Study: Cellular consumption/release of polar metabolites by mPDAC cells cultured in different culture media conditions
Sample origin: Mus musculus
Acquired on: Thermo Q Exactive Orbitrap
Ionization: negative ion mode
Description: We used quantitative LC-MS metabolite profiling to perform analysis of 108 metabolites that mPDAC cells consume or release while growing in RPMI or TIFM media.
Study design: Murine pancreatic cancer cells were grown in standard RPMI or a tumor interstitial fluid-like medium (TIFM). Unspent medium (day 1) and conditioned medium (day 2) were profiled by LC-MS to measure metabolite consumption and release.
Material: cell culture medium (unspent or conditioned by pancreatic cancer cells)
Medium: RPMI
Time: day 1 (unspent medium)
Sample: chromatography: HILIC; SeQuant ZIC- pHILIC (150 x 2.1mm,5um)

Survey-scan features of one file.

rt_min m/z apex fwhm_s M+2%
9.18 149.316 5.8e4 36 -
9.18 216.297 5.3e4 11 -
9.18 96.132 5.3e4 27 -
9.18 93.007 5.1e4 13 -
9.18 154.870 5.0e4 8 -
9.18 115.952 4.8e4 8 -
9.18 162.539 4.8e4 36 -
9.18 384.525 4.1e4 49 -
9.18 173.091 4.0e4 33 -
9.18 85.169 3.7e4 12 -
9.18 74.199 3.6e4 14 -
9.18 74.208 3.6e4 31 -
9.18 85.181 3.6e4 21 -
9.18 73.909 2.5e4 10 -
9.20 135.896 1.5e5 24 -
9.20 150.891 1.4e5 26 -
9.20 396.986 1.3e5 8 -
9.20 214.995 1.2e5 8 -
9.20 98.957 1.1e5 18 -
9.20 335.051 9.1e4 5 -
9.20 159.583 8.2e4 23 -
9.20 662.387 7.6e4 20 -
9.20 241.031 7.2e4 10 -
9.20 88.005 6.9e4 39 -
9.20 216.295 6.8e4 21 -
9.20 325.029 6.5e4 11 -
9.20 360.013 6.4e4 11 -
9.20 287.174 6.2e4 31 -
9.20 130.088 6.0e4 52 -
9.20 168.752 5.7e4 26 -
9.20 188.467 5.6e4 6 -
9.20 74.843 5.2e4 18 -
9.20 224.290 5.1e4 7 -
9.20 130.846 5.0e4 30 -
9.20 136.086 4.7e4 34 -
9.20 99.418 4.6e4 17 -
9.20 687.966 4.5e4 14 -
9.20 89.206 4.5e4 31 -
9.20 85.193 4.4e4 24 -
9.20 86.022 4.0e4 8 -
9.20 82.636 3.5e4 23 -
9.20 71.501 2.9e4 6 -
9.22 282.035 2.2e5 39 -
9.22 220.051 2.1e5 14 -
9.22 168.837 1.1e5 6 -
9.22 96.986 1.0e5 19 -
9.22 132.901 8.5e4 21 -
9.22 250.851 7.7e4 26 -
9.22 220.015 7.4e4 20 -
9.22 469.735 6.8e4 22 -
9.22 423.933 6.8e4 29 -
9.22 898.729 6.3e4 11 -
9.22 506.354 5.9e4 30 -
9.22 264.922 5.9e4 25 -
9.22 152.924 5.7e4 15 -
9.22 88.799 5.7e4 21 -
9.22 211.733 5.6e4 18 -
9.22 176.458 5.6e4 28 -
9.22 411.496 5.4e4 18 -
9.22 146.692 5.4e4 21 -
9.22 301.904 5.3e4 19 -
9.22 74.217 4.9e4 18 -
9.22 74.531 4.7e4 10 -
9.22 108.137 4.6e4 20 -
9.22 192.244 4.6e4 26 -
9.22 74.220 4.2e4 14 -
9.22 81.197 4.2e4 21 -
9.22 150.205 3.8e4 14 -
9.22 484.935 3.8e4 7 -
9.22 85.197 3.4e4 36 -
9.24 169.835 1.6e5 9 -
9.24 397.096 1.4e5 11 -
9.24 260.982 1.3e5 18 -
9.24 167.838 1.3e5 8 -
9.24 170.835 1.2e5 11 -
9.24 85.013 8.7e4 115 -
9.24 222.048 8.5e4 15 -
9.24 252.102 8.3e4 7 -
9.24 662.409 7.9e4 14 -
9.24 256.744 6.9e4 15 -
9.24 823.960 6.7e4 11 -
9.24 423.940 6.6e4 33 -
9.24 123.989 6.4e4 14 -
9.24 395.752 6.0e4 23 -
9.24 360.118 5.8e4 20 -
9.24 232.614 5.6e4 31 -
9.24 121.884 5.2e4 9 -
9.24 184.704 5.1e4 23 -
9.24 80.141 4.2e4 25 -
9.26 258.984 1.6e5 18 -
9.26 753.667 7.3e4 18 -
9.26 188.418 5.2e4 23 -
9.26 102.876 4.1e4 6 -
9.28 215.004 1.9e5 5 -
9.28 215.066 1.2e5 12 -
9.28 201.804 1.1e5 15 -
9.28 215.054 8.9e4 21 -
9.28 376.968 6.1e4 8 -
9.28 217.000 6.1e4 7 -
9.28 129.057 4.6e4 77 -
9.30 295.009 1.5e5 27 -
9.30 214.989 9.5e4 11 -
9.30 94.782 4.0e4 5 -
9.30 138.015 3.1e4 9 -
9.32 257.821 1.6e5 11 -
9.32 255.824 1.5e5 12 -
9.32 94.978 1.4e5 8 -
9.32 116.973 7.9e4 20 -
9.32 215.011 7.3e4 11 -
9.34 74.025 1.5e5 9 -
9.34 403.085 1.5e5 21 -
9.34 284.064 8.4e4 32 -
9.34 259.818 5.4e4 12 -
9.34 463.820 4.0e4 6 -
9.34 84.870 3.3e4 6 -
9.34 123.869 3.2e4 7 -
9.34 152.012 2.6e4 7 -
9.36 425.067 6.0e4 13 -
9.36 214.951 5.2e4 18 -
9.36 405.082 4.4e4 18 -
9.36 188.452 4.3e4 7 -
9.36 224.273 4.0e4 9 -
9.36 668.496 3.8e4 7 -
9.36 140.073 3.7e4 15 -
9.36 98.025 3.6e4 14 -
9.36 176.011 3.5e4 9 -
9.36 86.409 3.0e4 42 -
9.36 140.834 3.0e4 14 -
9.36 201.636 2.5e4 16 -
9.38 215.080 8.3e4 12 -
9.38 335.025 6.9e4 9 -
9.38 237.016 6.3e4 22 -
9.38 74.189 2.5e4 8 -
9.40 212.023 1.1e5 11 -
9.40 215.073 7.6e4 7 -
9.40 233.045 5.6e4 25 -
9.40 155.061 4.8e4 16 -
9.40 638.235 3.1e4 24 -
9.40 309.134 3.1e4 8 -
9.40 97.989 3.0e4 36 -
9.40 217.005 2.9e4 8 -
9.40 81.552 2.7e4 18 -
9.40 160.575 2.6e4 7 -
9.42 215.000 1.1e5 12 -
9.42 176.045 8.9e4 14 -
9.42 166.027 8.6e4 22 -
9.42 190.040 8.1e4 11 -
9.42 218.043 4.9e4 11 -
9.42 90.972 3.7e4 27 -
9.42 116.073 3.7e4 16 -
9.42 302.130 3.5e4 12 -
9.42 167.013 3.4e4 19 -
9.42 115.962 3.2e4 14 -
9.42 112.987 3.1e4 7 -
9.42 121.884 2.8e4 20 -
9.44 340.148 1.4e5 15 -
9.44 159.080 5.6e4 12 -
9.44 662.399 5.5e4 9 -
9.44 213.066 4.3e4 24 -
9.44 356.110 3.9e4 11 -
9.44 541.271 3.0e4 12 -
9.46 74.025 5.1e4 5 -
9.46 278.983 5.0e4 11 -
9.46 113.029 3.7e4 29 -
9.46 340.992 3.3e4 22 -
9.46 98.810 3.2e4 13 -
9.46 123.990 2.9e4 7 -
9.46 404.088 2.8e4 12 -
9.48 214.076 3.8e4 7 -
9.48 168.753 3.6e4 9 -
9.48 211.733 3.1e4 20 -
9.48 181.101 2.5e4 14 -
9.50 129.020 1.3e5 79 -
9.50 215.005 1.2e5 13 -
9.50 83.014 1.1e5 14 -
9.50 134.037 8.4e4 11 -
9.50 215.061 6.2e4 19 -
9.50 217.017 5.6e4 14 -
9.50 99.009 4.9e4 21 -
9.50 464.154 4.4e4 14 -
9.50 753.653 3.8e4 11 -
9.50 90.031 3.4e4 25 -
9.50 343.094 3.4e4 7 -
9.50 312.356 3.1e4 5 -
9.50 138.019 3.1e4 9 -
9.50 74.211 3.1e4 18 -
9.50 113.000 3.0e4 21 -
9.50 102.876 2.9e4 13 -
9.52 159.524 1.4e5 38 -
9.52 141.992 8.9e4 15 -
9.52 326.125 8.1e4 11 -
9.52 159.583 5.1e4 42 -
9.52 122.026 4.9e4 34 -
9.52 174.018 4.8e4 9 -
9.52 85.199 4.6e4 7 -
9.52 85.176 4.2e4 11 -
9.52 74.214 3.2e4 7 -
9.52 75.477 2.8e4 29 -
9.52 82.636 2.8e4 12 -
9.52 82.274 2.7e4 9 -
9.52 72.391 2.2e4 12 -
9.53 188.011 3.9e4 6 -
9.53 195.081 3.9e4 12 -
9.53 125.901 3.6e4 47 -
9.53 301.905 3.3e4 41 -
9.53 74.531 2.5e4 16 -
9.55 179.049 9.5e4 11 -
9.55 541.074 5.4e4 13 -
9.55 135.046 5.1e4 38 -
9.55 335.046 5.0e4 8 -
9.55 277.035 4.7e4 25 -
9.55 305.067 4.1e4 11 -
9.55 195.052 2.7e4 8 -
9.55 113.226 2.7e4 22 -
9.57 268.097 1.4e5 13 -
9.57 96.985 1.1e5 13 -
9.57 424.046 8.3e4 7 -
9.57 125.002 7.9e4 9 -
9.57 332.099 5.6e4 11 -
9.57 753.674 4.0e4 11 -
9.57 261.061 3.5e4 13 -
9.57 469.117 3.5e4 7 -
9.57 124.002 3.4e4 13 -
9.57 109.794 3.2e4 25 -
9.57 150.204 2.8e4 24 -
9.59 638.098 8.1e4 18 -
9.59 321.083 5.5e4 16 -
9.59 88.041 4.6e4 21 -
9.59 94.972 4.2e4 38 -
9.59 215.011 4.2e4 13 -
9.59 90.019 3.8e4 19 -
9.59 173.959 3.7e4 20 -
9.59 96.962 3.5e4 18 -
9.59 89.033 3.2e4 15 -
9.59 552.195 3.1e4 12 -
9.59 876.377 2.6e4 11 -
9.61 204.058 1.3e5 34 -
9.61 276.104 9.7e4 13 -
9.61 74.211 3.1e4 23 -
9.61 287.178 2.5e4 9 -
9.63 153.018 1.3e5 21 -
9.63 215.067 1.1e5 9 -
9.63 462.100 8.6e4 15 -
9.63 116.929 8.0e4 15 -
9.63 165.042 7.4e4 12 -
9.63 132.924 7.3e4 25 -
9.63 203.019 5.4e4 21 -
9.63 179.036 4.9e4 14 -
9.63 308.121 4.8e4 14 -
9.63 112.986 4.0e4 13 -
9.63 180.068 3.4e4 12 -
9.63 187.044 3.2e4 5 -
9.63 118.981 3.1e4 27 -
9.63 71.795 2.5e4 9 -
9.63 115.956 2.4e4 12 -
9.63 608.037 2.4e4 11 -
9.65 201.040 2.0e5 22 -
9.65 123.049 1.9e5 26 -
9.65 194.047 1.2e5 11 -
9.65 245.030 6.9e4 20 -
9.65 97.030 6.2e4 22 -
9.65 284.034 4.9e4 18 -
9.65 865.161 4.6e4 11 -
9.65 469.738 3.7e4 20 -
9.65 275.120 2.8e4 12 -
9.65 137.025 2.7e4 7 -
9.65 115.950 2.7e4 7 -
9.65 98.759 2.0e4 9 -
9.67 105.039 1.9e5 26 -
9.67 74.024 9.7e4 12 -
9.67 115.041 8.9e4 36 -
9.67 136.053 7.4e4 22 -
9.67 569.155 6.5e4 9 -
9.67 263.040 3.6e4 14 -
9.67 98.789 3.5e4 9 -
9.67 104.414 3.3e4 7 -
9.67 389.090 3.2e4 9 -
9.67 397.079 2.1e4 11 -
9.69 239.025 1.1e5 18 -
9.69 83.014 1.1e5 18 -
9.69 142.997 9.1e4 20 -
9.69 73.030 7.4e4 21 -
9.69 89.022 6.3e4 15 -
9.69 282.067 5.6e4 14 -
9.69 87.046 5.2e4 26 -
9.69 263.054 3.7e4 9 -
9.69 141.005 3.4e4 12 -
9.69 174.956 3.1e4 7 -
9.69 74.204 2.7e4 11 -
9.69 98.799 2.6e4 11 -
9.69 138.002 2.6e4 7 -
9.69 137.961 2.2e4 12 -
9.69 71.501 2.0e4 9 -
9.71 125.025 2.0e5 29 -
9.71 264.074 2.0e5 26 -
9.71 445.086 1.3e5 11 -
9.71 179.051 1.2e5 7 -
9.71 225.063 9.9e4 32 -
9.71 372.132 9.3e4 22 -
9.71 257.035 5.4e4 20 -
9.71 159.465 4.7e4 41 -
9.71 166.995 4.6e4 11 -
9.71 74.843 3.3e4 18 -
9.71 221.014 2.9e4 6 -
9.71 143.302 2.7e4 8 -
9.73 553.192 1.2e5 19 -
9.73 205.037 6.6e4 32 -
9.73 535.159 6.3e4 7 -
9.73 287.088 5.8e4 7 -
9.73 154.949 4.9e4 22 -
9.75 144.039 1.7e5 27 -
9.75 149.056 1.3e5 28 -
9.75 347.110 1.2e5 11 -
9.75 75.009 1.2e5 31 -
9.75 74.024 1.1e5 9 -
9.75 335.097 8.8e4 9 -
9.75 227.067 8.5e4 9 -
9.75 99.046 5.1e4 25 -
9.75 554.163 4.8e4 13 -
9.75 121.040 3.6e4 25 -
9.75 107.036 3.5e4 25 -
9.75 469.730 3.0e4 11 -
9.75 81.046 2.6e4 9 -
9.77 356.092 1.2e5 13 -
9.77 555.159 9.4e4 9 -
9.77 132.039 7.1e4 9 -
9.77 203.022 6.5e4 9 -
9.77 145.051 6.1e4 19 -
9.77 417.191 6.0e4 20 -
9.77 184.074 4.3e4 23 -
9.77 294.399 3.5e4 11 -
9.77 312.353 3.2e4 15 -
9.77 436.951 3.1e4 9 -
9.77 271.320 2.8e4 40 -
9.77 167.011 2.6e4 8 -
9.77 115.964 2.4e4 6 -
9.77 78.090 2.3e4 9 -
9.79 385.119 8.1e4 20 -
9.79 662.391 7.4e4 20 -
9.79 423.936 6.2e4 22 -
9.79 248.073 5.5e4 21 -
9.79 403.105 5.5e4 8 -
9.79 865.185 5.1e4 6 -
9.79 115.976 5.1e4 15 -
9.79 350.358 4.4e4 7 -
9.79 237.872 3.5e4 40 -
9.79 395.752 3.4e4 25 -
9.79 98.786 3.1e4 16 -
9.79 85.177 3.0e4 16 -
9.79 97.521 3.0e4 31 -
9.79 74.198 2.8e4 12 -
9.81 318.132 1.3e5 9 -
9.81 123.903 1.1e5 77 -
9.81 159.523 1.1e5 13 -
9.81 481.167 1.1e5 9 -
9.81 638.083 7.9e4 11 -
9.81 360.013 6.9e4 28 -
9.81 329.141 3.9e4 9 -
9.81 287.174 3.8e4 19 -
9.81 248.417 3.7e4 7 -
9.81 105.003 3.7e4 51 -
9.81 486.183 3.7e4 7 -
9.81 138.020 3.6e4 29 -
9.81 411.496 3.2e4 23 -
9.81 192.244 3.1e4 21 -
9.81 82.637 2.9e4 8 -
9.81 211.732 2.9e4 19 -
9.81 173.091 2.9e4 25 -
9.81 143.072 2.7e4 18 -
9.81 86.021 2.6e4 8 -
9.81 121.884 2.4e4 8 -
9.81 74.229 2.3e4 12 -
9.83 296.150 1.0e5 11 -
9.83 181.040 8.6e4 13 -
9.83 239.142 8.3e4 97 -
9.83 335.045 5.6e4 8 -
9.83 206.057 5.2e4 29 -
9.83 187.043 4.2e4 16 -
9.83 94.990 3.8e4 25 -
9.83 152.011 3.2e4 38 -
9.83 115.967 2.8e4 16 -
9.83 77.970 2.7e4 19 -
9.83 85.195 2.6e4 15 -
9.83 98.820 2.5e4 12 -
9.83 85.201 2.3e4 21 -
9.85 132.069 1.7e5 12 -
9.85 229.046 8.2e4 14 -
9.85 152.084 5.2e4 8 -
9.85 753.670 4.9e4 19 -
9.85 172.062 4.6e4 27 -
9.85 138.028 4.6e4 8 -
9.85 206.220 4.2e4 7 -
9.85 300.081 3.9e4 13 -
9.85 586.756 3.2e4 14 -
9.85 137.987 2.5e4 26 -
9.87 149.076 2.2e5 11 -
9.87 683.180 1.4e5 12 -
9.87 109.041 8.7e4 12 -
9.87 463.116 8.3e4 8 -
9.87 151.077 5.2e4 14 -
